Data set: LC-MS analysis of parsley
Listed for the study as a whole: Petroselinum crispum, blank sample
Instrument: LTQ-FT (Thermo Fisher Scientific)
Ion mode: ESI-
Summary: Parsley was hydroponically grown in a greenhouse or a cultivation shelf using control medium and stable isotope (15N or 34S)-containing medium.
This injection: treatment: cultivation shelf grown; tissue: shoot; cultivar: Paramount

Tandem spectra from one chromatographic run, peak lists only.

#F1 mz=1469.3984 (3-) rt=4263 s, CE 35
1424.7896	100

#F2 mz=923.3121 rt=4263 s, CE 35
519.3232	7
549.1981	6
567.5763	7
697.9588	8
700.3597	6
727.6144	13
728.4234	16
730.3377	19
747.3214	8
748.3712	27
782.3605	14
876.3271	38
905.6317	31
906.3479	100

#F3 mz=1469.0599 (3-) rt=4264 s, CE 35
1288.3846	29
1397.6150	100
1450.6722	31

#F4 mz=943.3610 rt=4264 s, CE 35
289.0723	57
397.0765	9
538.4723	12
653.5423	37
700.0191	19
733.2447	17
741.4316	58
743.5654	11
773.9435	30
823.1984	100
829.6094	19
897.4473	56
899.3594	11
925.3676	39

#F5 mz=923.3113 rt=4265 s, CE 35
519.3174	6
549.3783	5
551.3694	8
567.2998	13
681.4323	5
699.3445	5
726.8051	9
727.4194	39
729.2891	7
747.1835	47
781.3289	20
875.3552	37
887.3904	12
905.3851	100

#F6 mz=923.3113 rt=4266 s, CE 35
519.1779	7
567.2024	10
727.3219	45
728.3375	32
729.4419	20
730.3260	7
747.3204	39
748.3082	18
781.6656	19
782.5333	7
875.3253	36
876.3887	42
905.3244	100
906.3737	66

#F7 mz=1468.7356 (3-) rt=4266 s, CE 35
737.0547	90
1068.3837	100
1264.5441	92
1376.9098	25
1470.4794	31

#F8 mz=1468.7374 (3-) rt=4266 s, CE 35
1034.6523	15
1300.4832	100
1375.5415	21
1406.9753	11
1436.9001	7
1746.6075	17
1815.9608	24
1853.0133	28

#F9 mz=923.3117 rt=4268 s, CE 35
567.3328	16
568.3075	14
727.3065	37
728.3292	43
729.3199	14
730.3325	12
747.1602	28
748.2859	49
781.2801	9
782.2250	23
875.4335	30
876.4008	55
905.3690	53
906.3182	100

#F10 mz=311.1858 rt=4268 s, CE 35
267.2280	100
293.2303	97

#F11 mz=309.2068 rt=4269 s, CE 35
183.1125	22
191.1247	2
195.1002	6
209.1413	9
221.2685	7
229.1656	7
239.2518	44
251.2230	3
273.1853	11
291.2224	100

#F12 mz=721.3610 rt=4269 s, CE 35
349.2184	8
360.9935	7
397.1331	13
407.3407	4
415.1755	5
484.3373	4
511.4366	3
589.7402	3
643.1110	3
674.7701	15
675.3730	100
677.4711	3
702.4623	11
703.0812	10

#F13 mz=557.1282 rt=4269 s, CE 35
458.8281	3
471.0881	3
513.2554	100
521.0925	2
535.3594	3
539.0512	10

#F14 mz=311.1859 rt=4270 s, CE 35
267.2517	97
293.2441	100

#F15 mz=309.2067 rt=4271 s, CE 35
171.0868	3
183.0683	24
195.1215	6
209.0681	11
221.1924	8
229.1890	4
239.1961	46
265.2004	2
273.1147	9
291.2912	100

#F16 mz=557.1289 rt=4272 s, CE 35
349.0411	6
471.0504	2
497.5026	2
513.2051	100
539.0527	4

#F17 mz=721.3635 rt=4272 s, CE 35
301.0353	3
305.2392	3
333.0342	5
373.4346	4
391.3967	6
397.3582	12
471.2950	8
473.5081	5
504.7780	3
675.2720	100
681.0336	10
684.9705	3
689.5012	4
703.1445	24

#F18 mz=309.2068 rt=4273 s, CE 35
171.1643	2
183.0630	26
195.1286	7
209.1662	11
221.2209	6
229.0951	3
239.2570	60
247.2501	2
251.0977	2
273.2790	10
291.2338	100

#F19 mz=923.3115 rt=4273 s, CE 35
505.3770	9
553.2760	8
568.1661	15
726.9403	20
728.3060	35
729.2318	42
731.2846	10
748.3555	21
749.2126	47
783.0474	18
877.1232	43
881.2352	8
906.6378	55
907.3177	100

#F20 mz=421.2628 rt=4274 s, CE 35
185.0865	4
231.0163	4
307.0788	5
315.0910	5
321.1903	4
325.3461	32
339.3672	43
341.3367	6
345.4077	5
357.3722	100
375.1061	49
377.2748	15
403.1020	79
403.7933	6

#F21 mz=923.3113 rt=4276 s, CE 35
520.2004	16
567.9915	24
727.2510	23
728.2695	88
729.2249	55
730.1965	15
748.2552	44
749.3215	31
782.4018	24
783.3524	20
876.3695	63
877.3256	45
906.3013	100
907.3346	64

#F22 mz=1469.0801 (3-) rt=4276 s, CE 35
1296.7385	79
1325.5387	100

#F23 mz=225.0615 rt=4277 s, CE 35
111.0419	2
165.1393	4
179.0145	61
181.1665	4
197.1412	2
207.0943	100
208.9804	3

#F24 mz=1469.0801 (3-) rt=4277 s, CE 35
1243.1384	95
1431.1888	100

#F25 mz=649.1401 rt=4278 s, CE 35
486.6894	3
531.3050	3
565.3736	2
603.5062	3
605.2751	100
613.3582	3
630.5674	4
631.4566	2
639.7243	3

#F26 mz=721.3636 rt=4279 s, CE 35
302.1635	2
341.3095	3
397.3613	11
415.0844	3
471.4420	3
536.8098	3
607.4537	4
634.4950	6
674.7847	10
675.3918	100
677.3668	2
703.0865	12
704.2372	5

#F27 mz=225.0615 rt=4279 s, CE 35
98.8936	2
163.0653	2
165.1340	4
178.9876	65
181.1545	9
207.0118	100
208.8792	6

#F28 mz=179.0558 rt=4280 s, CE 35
87.0457	8
88.9676	19
116.9485	12
118.9749	22
125.1040	7
130.8872	7
134.9924	11
141.0251	5
142.9142	18
148.9505	5
151.1324	16
158.9992	10
161.0387	100
164.0731	76

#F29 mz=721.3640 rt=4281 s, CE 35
293.1545	3
397.0626	10
542.1886	3
547.1749	3
575.1476	3
675.3185	57
676.3361	100
677.5134	2
691.9097	4
703.8784	7

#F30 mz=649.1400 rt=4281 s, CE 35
318.1427	2
336.3427	3
353.1269	4
447.2714	4
491.3140	2
577.2256	3
587.4442	2
603.5738	5
605.3774	100
611.2007	2
613.4017	7
627.1530	3
630.6174	2
631.2737	5
